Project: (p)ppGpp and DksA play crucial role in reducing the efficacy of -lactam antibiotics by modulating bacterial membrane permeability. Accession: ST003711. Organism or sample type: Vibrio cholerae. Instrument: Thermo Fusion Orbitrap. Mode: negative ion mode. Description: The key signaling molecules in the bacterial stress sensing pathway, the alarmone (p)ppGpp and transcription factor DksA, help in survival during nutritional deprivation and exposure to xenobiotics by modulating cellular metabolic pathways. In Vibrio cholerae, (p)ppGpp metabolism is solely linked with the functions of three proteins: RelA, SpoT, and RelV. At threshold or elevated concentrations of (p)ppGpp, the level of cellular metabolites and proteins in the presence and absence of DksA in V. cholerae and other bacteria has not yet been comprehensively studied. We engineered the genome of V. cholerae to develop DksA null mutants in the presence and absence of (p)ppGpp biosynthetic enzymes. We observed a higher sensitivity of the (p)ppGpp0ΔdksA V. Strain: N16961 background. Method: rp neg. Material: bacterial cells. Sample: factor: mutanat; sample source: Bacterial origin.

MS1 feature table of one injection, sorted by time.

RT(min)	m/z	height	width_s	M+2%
10.45	667.0016	5.3e3	12	-
10.45	367.0029	5.0e3	18	-
10.48	321.1531	1.3e4	23	-
10.48	333.0182	9.6e3	30	-
10.48	112.9991	7.7e3	73	-
10.48	301.0118	7.2e3	94	-
10.48	447.0272	6.9e3	18	-
10.48	633.0361	6.4e3	9	-
10.48	749.0041	6.1e3	14	-
10.48	400.9856	6.0e3	12	-
10.48	481.0292	5.8e3	12	-
10.48	535.0208	5.8e3	20	-
10.51	218.9885	9.0e3	18	-
10.51	677.4964	8.3e3	18	-
10.51	329.0034	7.3e3	12	-
10.51	401.0418	6.9e3	27	-
10.51	716.9974	6.8e3	12	-
10.51	387.1147	6.5e3	21	-
10.51	533.0420	6.1e3	23	-
10.51	142.9924	5.8e3	20	-
10.51	327.1637	5.6e3	7	-
10.51	421.0111	5.5e3	12	-
10.51	757.0109	5.4e3	14	-
10.54	313.2385	2.2e4	7	-
10.54	295.2281	1.4e4	12	-
10.54	283.0014	1.0e4	105	-
10.54	238.9950	8.9e3	30	-
10.54	586.2375	8.3e3	9	-
10.54	354.9834	6.6e3	35	-
10.54	99.0086	6.3e3	59	-
10.54	127.0147	6.2e3	34	-
10.54	146.9873	6.0e3	18	-
10.54	495.0279	5.7e3	11	-
10.54	397.0106	5.6e3	16	-
10.54	144.0665	5.5e3	51	-
10.57	305.0233	1.7e4	114	-
10.57	484.2764	8.5e3	14	-
10.57	272.9806	7.2e3	32	-
10.57	631.0018	7.0e3	14	-
10.57	615.0452	6.4e3	12	-
